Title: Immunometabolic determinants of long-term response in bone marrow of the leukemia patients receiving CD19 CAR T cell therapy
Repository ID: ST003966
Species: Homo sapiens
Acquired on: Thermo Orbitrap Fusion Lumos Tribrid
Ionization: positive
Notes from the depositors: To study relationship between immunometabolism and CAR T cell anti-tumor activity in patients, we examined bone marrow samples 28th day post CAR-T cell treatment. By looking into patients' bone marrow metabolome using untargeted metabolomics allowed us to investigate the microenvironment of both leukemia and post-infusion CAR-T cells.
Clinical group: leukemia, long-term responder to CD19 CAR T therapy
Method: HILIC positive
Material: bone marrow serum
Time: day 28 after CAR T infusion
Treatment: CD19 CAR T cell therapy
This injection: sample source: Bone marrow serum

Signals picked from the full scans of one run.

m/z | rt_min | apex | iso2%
406.8268 | 6.88 | 3.4e5 | -
312.8452 | 6.88 | 3.2e5 | -
190.9119 | 6.89 | 3.8e5 | -
273.1364 | 6.89 | 3.4e5 | -
266.9262 | 6.89 | 2.6e5 | -
210.8728 | 6.89 | 2.2e5 | -
604.7789 | 6.89 | 1.9e5 | -
610.8508 | 6.90 | 4.8e5 | -
514.8723 | 6.90 | 3.6e5 | -
602.7808 | 6.90 | 2.2e5 | -
374.8269 | 6.90 | 2.1e5 | -
512.8740 | 6.91 | 1.0e6 | -
416.8956 | 6.91 | 7.2e5 | -
392.9064 | 6.91 | 6.6e5 | -
372.8292 | 6.91 | 6.4e5 | -
232.8110 | 6.91 | 6.0e5 | -
192.9066 | 6.91 | 2.4e5 | -
292.8822 | 6.91 | 1.9e5 | -
410.8786 | 6.91 | 1.9e5 | -
428.7650 | 6.91 | 1.8e5 | -
178.8735 | 6.91 | 9.2e5 | -
220.9415 | 6.91 | 6.7e5 | -
312.9022 | 6.91 | 5.5e5 | -
314.8982 | 6.91 | 3.1e5 | -
233.9932 | 6.91 | 2.8e5 | -
164.9463 | 6.91 | 2.4e5 | -
157.0455 | 6.91 | 2.3e5 | -
233.0789 | 6.92 | 1.0e6 | -
189.0524 | 6.92 | 4.9e5 | -
332.0896 | 6.92 | 3.3e5 | -
224.0685 | 6.92 | 3.1e5 | -
120.9662 | 6.92 | 1.8e5 | -
304.0947 | 6.92 | 1.7e5 | -
186.1125 | 6.93 | 5.8e5 | -
300.9465 | 6.93 | 3.5e5 | -
343.2244 | 6.93 | 3.0e5 | -
237.9878 | 6.93 | 2.2e5 | -
139.9145 | 6.93 | 2.0e5 | -
323.9472 | 6.94 | 2.6e5 | -
160.9012 | 6.95 | 4.4e5 | -
265.1769 | 6.95 | 2.2e5 | -
202.9693 | 6.95 | 1.8e5 | -
225.9703 | 6.96 | 1.8e6 | 16
125.1073 | 6.96 | 6.0e5 | -
124.0869 | 6.96 | 4.9e5 | -
104.1070 | 6.96 | 4.1e5 | -
100.0869 | 6.96 | 2.1e5 | -
104.0528 | 6.97 | 4.7e5 | -
102.0549 | 6.97 | 2.3e5 | -
102.0372 | 6.98 | 1.4e6 | 5
209.9962 | 6.98 | 9.8e5 | 5
194.8548 | 6.98 | 5.8e5 | -
89.0345 | 6.98 | 4.9e5 | -
307.9735 | 6.98 | 1.8e5 | -
148.0427 | 6.99 | 2.7e5 | -
194.0223 | 6.99 | 2.3e5 | -
146.0812 | 7.00 | 1.9e6 | -
118.1226 | 7.00 | 4.2e5 | -
195.0530 | 7.01 | 1.3e6 | 9
150.0774 | 7.01 | 8.2e5 | -
88.0756 | 7.01 | 4.9e5 | -
166.0861 | 7.01 | 1.8e5 | -
258.1701 | 7.01 | 1.7e5 | -
100.0757 | 7.01 | 1.7e5 | -
247.1663 | 7.02 | 5.1e5 | -
198.0695 | 7.02 | 3.3e5 | -
128.0817 | 7.02 | 1.7e5 | -
179.0791 | 7.03 | 9.8e5 | -
286.1286 | 7.03 | 7.4e5 | -
111.0915 | 7.03 | 1.8e5 | -
262.1649 | 7.04 | 9.6e5 | -
83.0602 | 7.04 | 9.1e5 | -
151.0964 | 7.04 | 6.1e5 | -
157.9744 | 7.04 | 4.2e5 | -
308.2793 | 7.04 | 2.7e5 | -
125.1072 | 7.06 | 1.0e6 | -
139.1228 | 7.06 | 3.0e5 | -
230.1246 | 7.06 | 2.8e5 | -
187.1440 | 7.06 | 2.4e5 | -
74.0963 | 7.07 | 1.5e6 | -
217.1043 | 7.07 | 9.2e5 | -
124.0867 | 7.07 | 7.0e5 | -
532.2507 | 7.07 | 5.4e5 | -
118.1224 | 7.07 | 4.8e5 | -
99.0550 | 7.07 | 3.8e5 | -
399.2502 | 7.07 | 3.5e5 | -
97.0759 | 7.07 | 3.4e5 | -
173.0782 | 7.07 | 3.2e5 | -
313.2347 | 7.07 | 2.7e5 | -
149.0959 | 7.07 | 2.3e5 | -
220.1331 | 7.07 | 1.7e5 | -
104.9921 | 7.08 | 3.8e5 | -
278.1384 | 7.08 | 3.4e5 | -
377.1661 | 7.08 | 2.3e5 | -
178.2900 | 7.08 | 1.7e5 | -
116.0815 | 7.09 | 6.1e5 | -
139.9877 | 7.09 | 3.4e5 | -
178.8806 | 7.09 | 2.3e5 | -
202.2166 | 7.09 | 2.3e5 | -
175.0010 | 7.09 | 1.9e5 | -
199.0011 | 7.10 | 1.7e6 | -
200.9966 | 7.10 | 7.6e5 | -
122.0808 | 7.10 | 4.2e5 | -
183.0049 | 7.10 | 4.1e5 | -
198.0523 | 7.10 | 4.1e5 | -
291.2528 | 7.10 | 3.3e5 | -
335.2789 | 7.10 | 2.2e5 | -
305.2685 | 7.10 | 1.8e5 | -
144.9272 | 7.10 | 1.8e5 | -
205.1204 | 7.11 | 1.5e6 | -
144.1015 | 7.11 | 1.4e6 | -
167.0309 | 7.11 | 8.7e5 | -
145.0490 | 7.11 | 6.1e5 | -
200.0229 | 7.11 | 4.0e5 | -
182.0783 | 7.11 | 3.6e5 | -
180.9782 | 7.11 | 2.8e5 | -
203.7226 | 7.11 | 2.1e5 | -
308.1073 | 7.11 | 2.1e5 | -
320.0630 | 7.11 | 1.8e5 | -
201.0250 | 7.11 | 1.7e5 | -
151.0963 | 7.12 | 7.2e5 | -
239.1487 | 7.12 | 3.1e5 | -
202.1801 | 7.12 | 1.8e5 | -
178.2874 | 7.13 | 2.7e5 | -
205.9819 | 7.13 | 2.1e5 | -
261.1305 | 7.13 | 1.9e5 | -
223.1174 | 7.13 | 1.7e5 | -
352.3054 | 7.14 | 1.8e5 | -
279.0930 | 7.15 | 6.9e5 | -
91.0500 | 7.15 | 4.3e5 | -
228.0195 | 7.15 | 3.6e5 | -
96.9216 | 7.15 | 2.9e5 | -
140.0679 | 7.15 | 1.8e5 | -
158.1537 | 7.15 | 1.7e5 | -
74.0963 | 7.16 | 1.2e6 | -
125.1070 | 7.16 | 9.1e5 | -
241.1544 | 7.16 | 6.3e5 | -
225.2071 | 7.16 | 5.8e5 | -
168.1128 | 7.16 | 3.4e5 | -
210.9927 | 7.16 | 2.7e5 | -
89.0596 | 7.16 | 1.8e5 | -
130.1589 | 7.17 | 3.9e5 | -
194.1173 | 7.17 | 2.9e5 | -
554.9042 | 7.17 | 2.7e5 | -
95.0601 | 7.17 | 2.6e5 | -
533.2540 | 7.17 | 1.9e5 | -
362.1506 | 7.18 | 4.0e5 | -
112.0867 | 7.18 | 3.1e5 | -
233.0631 | 7.18 | 2.9e5 | -
188.1280 | 7.19 | 1.3e6 | -
122.0811 | 7.19 | 9.2e5 | -
537.8781 | 7.19 | 3.2e5 | -
190.0084 | 7.19 | 3.1e5 | -
243.0949 | 7.19 | 1.8e5 | -
181.0283 | 7.19 | 9.0e5 | -
112.0868 | 7.19 | 6.7e5 | -
279.0384 | 7.19 | 5.4e5 | -
91.0501 | 7.19 | 5.3e5 | -
162.9067 | 7.19 | 5.1e5 | -
95.0603 | 7.19 | 4.6e5 | -
252.0194 | 7.19 | 4.0e5 | -
174.1236 | 7.19 | 3.6e5 | -
86.0599 | 7.19 | 2.2e5 | -
158.0122 | 7.20 | 2.5e5 | -
234.0271 | 7.20 | 2.0e5 | -
130.0861 | 7.21 | 4.5e5 | -
74.0236 | 7.21 | 3.1e5 | -
295.0957 | 7.21 | 2.9e5 | -
294.1335 | 7.21 | 1.8e5 | -
136.0616 | 7.21 | 1.7e5 | -
140.0017 | 7.22 | 1.5e6 | -
79.1247 | 7.22 | 9.6e5 | -
242.0772 | 7.22 | 6.8e5 | -
186.1124 | 7.22 | 3.3e5 | -
307.1854 | 7.22 | 3.3e5 | -
221.0246 | 7.22 | 3.0e5 | -
224.1046 | 7.22 | 1.9e5 | -
204.0195 | 7.22 | 1.8e5 | -
218.0924 | 7.22 | 1.7e5 | -
196.0230 | 7.23 | 6.9e5 | -
205.0679 | 7.23 | 6.6e5 | -
306.2000 | 7.23 | 3.3e5 | -
329.1672 | 7.23 | 3.2e5 | -
244.0726 | 7.23 | 2.7e5 | -
244.0792 | 7.23 | 2.6e5 | -
81.1279 | 7.23 | 2.3e5 | -
162.0760 | 7.23 | 2.0e5 | -
382.1316 | 7.23 | 1.9e5 | -
127.1334 | 7.24 | 3.8e5 | -
360.1123 | 7.24 | 3.8e5 | -
255.0973 | 7.24 | 3.5e5 | -
83.0682 | 7.24 | 3.0e5 | -
321.1170 | 7.24 | 2.5e5 | -
184.8889 | 7.24 | 2.4e5 | -
331.1626 | 7.24 | 1.8e5 | -
136.0756 | 7.25 | 7.1e5 | -
140.0682 | 7.25 | 3.6e5 | -
123.0552 | 7.25 | 2.6e5 | -
165.0546 | 7.26 | 4.4e5 | -
333.1002 | 7.27 | 2.0e6 | -
308.0483 | 7.27 | 1.2e6 | -
128.9535 | 7.27 | 7.8e5 | -
133.9824 | 7.27 | 4.5e5 | -
313.2351 | 7.27 | 3.7e5 | -
390.0511 | 7.28 | 1.5e6 | -
572.0654 | 7.28 | 1.3e6 | -
284.9723 | 7.28 | 8.9e5 | -
141.9988 | 7.28 | 6.0e5 | -
379.0823 | 7.28 | 5.3e5 | -
244.9541 | 7.29 | 1.9e6 | -
186.9782 | 7.29 | 8.0e5 | -
366.0370 | 7.29 | 7.5e5 | -
408.9604 | 7.29 | 5.1e5 | -
174.0503 | 7.29 | 4.1e5 | -
734.0547 | 7.30 | 1.1e6 | -
381.0121 | 7.31 | 1.1e6 | -
104.9880 | 7.32 | 2.0e6 | -
545.0171 | 7.32 | 5.4e5 | -
106.9965 | 7.33 | 1.5e6 | -
269.9938 | 7.33 | 8.7e5 | -
257.1629 | 7.33 | 7.0e5 | -
322.9702 | 7.33 | 6.2e5 | -
246.9508 | 7.33 | 5.1e5 | -
87.7513 | 7.34 | 8.5e5 | -
500.9923 | 7.34 | 6.5e5 | -
217.0062 | 7.34 | 6.5e5 | -
104.9847 | 7.34 | 6.3e5 | -
75.4458 | 7.34 | 4.8e5 | -
720.0146 | 7.35 | 1.8e6 | -
108.2526 | 7.35 | 7.6e5 | -
108.2504 | 7.35 | 7.6e5 | -
268.3929 | 7.35 | 6.4e5 | -
228.0218 | 7.35 | 5.3e5 | -
128.7516 | 7.35 | 5.3e5 | -
178.2868 | 7.36 | 2.0e6 | -
638.0125 | 7.36 | 1.5e6 | -
580.0008 | 7.36 | 1.2e6 | -
418.9891 | 7.36 | 9.7e5 | -
87.7497 | 7.36 | 8.7e5 | -
336.9861 | 7.36 | 7.8e5 | -
126.0219 | 7.37 | 2.0e6 | -
283.0141 | 7.37 | 1.3e6 | -
463.0152 | 7.37 | 1.1e6 | -
310.0250 | 7.37 | 5.0e5 | -
165.0134 | 7.39 | 1.5e6 | -
297.9888 | 7.39 | 9.9e5 | -
570.0491 | 7.41 | 2.6e5 | -
292.9599 | 7.42 | 1.3e6 | -
326.0563 | 7.42 | 9.4e5 | -
406.0439 | 7.42 | 5.1e5 | -
335.1099 | 7.42 | 4.3e5 | -
408.9603 | 7.42 | 4.3e5 | -
456.9657 | 7.42 | 3.7e5 | -
721.0030 | 7.42 | 3.2e5 | -
344.9845 | 7.42 | 3.2e5 | -
322.9701 | 7.42 | 3.2e5 | -
127.1398 | 7.42 | 2.2e5 | -
160.0345 | 7.43 | 1.9e6 | -
186.9876 | 7.43 | 1.3e6 | -
556.9954 | 7.43 | 8.5e5 | -
374.9627 | 7.43 | 6.3e5 | -
488.0468 | 7.43 | 4.5e5 | -
326.9569 | 7.43 | 3.3e5 | -
79.1247 | 7.43 | 2.3e5 | -
572.9659 | 7.43 | 1.9e5 | -
666.0318 | 7.44 | 8.5e5 | -
128.9535 | 7.44 | 7.5e5 | -
748.0347 | 7.44 | 5.7e5 | -
226.9883 | 7.44 | 5.6e5 | -
366.9754 | 7.44 | 4.7e5 | -
242.0376 | 7.44 | 4.4e5 | -
246.9509 | 7.44 | 4.4e5 | -
638.9987 | 7.44 | 4.3e5 | -
360.0019 | 7.44 | 3.2e5 | -
244.0537 | 7.44 | 3.2e5 | -
442.0048 | 7.44 | 3.1e5 | -
286.1071 | 7.44 | 2.8e5 | -
80.9478 | 7.44 | 2.8e5 | -
105.0009 | 7.44 | 2.2e5 | -
195.9957 | 7.45 | 1.9e6 | -
178.2881 | 7.45 | 1.5e6 | -
277.9988 | 7.45 | 1.5e6 | -
325.0384 | 7.45 | 1.0e6 | -
407.0416 | 7.45 | 8.1e5 | -
98.0576 | 7.45 | 3.5e5 | -
72.0808 | 7.45 | 3.2e5 | -
600.0223 | 7.46 | 3.3e5 | -
359.1238 | 7.46 | 2.6e5 | -
273.1672 | 7.46 | 2.5e5 | -
318.0475 | 7.47 | 1.4e6 | -
436.0168 | 7.47 | 7.7e5 | -
601.0288 | 7.47 | 3.8e5 | -
336.1159 | 7.47 | 2.2e5 | -
603.0379 | 7.47 | 2.1e5 | -
249.0260 | 7.48 | 1.9e6 | -
166.0168 | 7.48 | 9.5e5 | -
332.0324 | 7.48 | 6.0e5 | -
204.1230 | 7.48 | 4.8e5 | -
76.0757 | 7.48 | 3.9e5 | -
106.0862 | 7.48 | 3.7e5 | -
519.0257 | 7.49 | 1.0e6 | -
162.9978 | 7.49 | 7.6e5 | -
184.9799 | 7.49 | 5.9e5 | -
262.0381 | 7.49 | 4.5e5 | -
266.9832 | 7.49 | 4.4e5 | -
157.0972 | 7.49 | 4.0e5 | -
348.9861 | 7.49 | 2.3e5 | -
284.0199 | 7.49 | 2.2e5 | -
277.0893 | 7.51 | 5.7e5 | -
250.1778 | 7.51 | 4.3e5 | -
328.9668 | 7.51 | 1.9e5 | -
153.0636 | 7.51 | 1.8e5 | -
228.0215 | 7.51 | 1.7e5 | -
284.9725 | 7.52 | 1.1e6 | -
244.9541 | 7.52 | 1.1e6 | -
761.0158 | 7.52 | 7.9e5 | -
556.9952 | 7.52 | 6.9e5 | -
416.1097 | 7.52 | 6.2e5 | -
202.9693 | 7.52 | 4.6e5 | -
179.0792 | 7.52 | 3.9e5 | -
292.9599 | 7.53 | 1.1e6 | -
187.0054 | 7.53 | 7.5e5 | -
374.9625 | 7.53 | 6.1e5 | -
194.1174 | 7.53 | 5.7e5 | -
580.1153 | 7.53 | 4.2e5 | -
638.9985 | 7.53 | 4.0e5 | -
326.9571 | 7.53 | 3.9e5 | -
408.9601 | 7.53 | 3.5e5 | -
448.9789 | 7.53 | 3.2e5 | -
538.9688 | 7.53 | 2.8e5 | -
490.9629 | 7.53 | 2.5e5 | -
526.9877 | 7.53 | 2.2e5 | -
252.1571 | 7.53 | 2.0e5 | -
721.0010 | 7.53 | 1.9e5 | -
408.0595 | 7.53 | 1.8e5 | -
545.0181 | 7.53 | 1.7e5 | -
271.0021 | 7.54 | 1.7e6 | -
128.9535 | 7.54 | 9.7e5 | -
74.0964 | 7.54 | 6.1e5 | -
266.1735 | 7.54 | 1.8e5 | -
418.9892 | 7.54 | 1.8e5 | -
226.9880 | 7.55 | 7.2e5 | -
456.9658 | 7.55 | 3.5e5 | -
246.9510 | 7.55 | 3.4e5 | -
421.2328 | 7.55 | 2.8e5 | -
288.1209 | 7.55 | 2.4e5 | -
271.9729 | 7.55 | 2.3e5 | -
217.0061 | 7.55 | 2.0e5 | -
394.0436 | 7.56 | 1.8e6 | 18
476.0466 | 7.56 | 1.6e6 | 14
230.0377 | 7.56 | 1.3e6 | -
558.0494 | 7.56 | 8.3e5 | -
178.2904 | 7.56 | 4.8e5 | -
150.9978 | 7.56 | 3.7e5 | -
311.0093 | 7.56 | 3.3e5 | -
640.0525 | 7.56 | 3.1e5 | -
315.0041 | 7.56 | 2.3e5 | -
104.0707 | 7.57 | 9.9e5 | -
252.0779 | 7.57 | 4.4e5 | -
408.3084 | 7.57 | 2.9e5 | -
292.0685 | 7.58 | 3.8e5 | -
246.9635 | 7.58 | 3.0e5 | -
228.9974 | 7.58 | 2.3e5 | -
230.0959 | 7.58 | 2.2e5 | -
521.0358 | 7.59 | 1.1e6 | -
437.0232 | 7.59 | 9.8e5 | -
249.0260 | 7.59 | 8.6e5 | -
166.0166 | 7.59 | 4.2e5 | -
519.0262 | 7.59 | 3.3e5 | -
336.1159 | 7.59 | 1.7e5 | -
184.9800 | 7.60 | 1.9e6 | -
162.9978 | 7.60 | 1.8e6 | -
329.0135 | 7.60 | 1.4e6 | -
266.9832 | 7.61 | 1.3e6 | -
348.9860 | 7.61 | 7.0e5 | -
430.9892 | 7.61 | 4.3e5 | -
512.9916 | 7.61 | 1.8e5 | -
125.1073 | 7.62 | 4.7e5 | -
371.0735 | 7.62 | 2.7e5 | -
432.3107 | 7.62 | 2.6e5 | -
144.1019 | 7.62 | 1.7e5 | -
597.0106 | 7.63 | 1.4e6 | -
251.1367 | 7.63 | 8.5e5 | -
74.0964 | 7.63 | 7.0e5 | -
349.0917 | 7.63 | 6.5e5 | -
245.1068 | 7.63 | 6.2e5 | -
140.0682 | 7.63 | 4.7e5 | -
679.0131 | 7.63 | 4.5e5 | -
282.9777 | 7.63 | 4.3e5 | -
261.1311 | 7.63 | 3.8e5 | -
269.0121 | 7.63 | 3.8e5 | -
263.1369 | 7.63 | 3.5e5 | -
322.9702 | 7.63 | 3.5e5 | -
300.1207 | 7.63 | 2.7e5 | -
118.9715 | 7.63 | 2.3e5 | -
162.0761 | 7.63 | 2.2e5 | -
198.1100 | 7.63 | 2.2e5 | -
456.9656 | 7.63 | 2.2e5 | -
271.0023 | 7.64 | 9.2e5 | -
244.9541 | 7.64 | 9.0e5 | 31
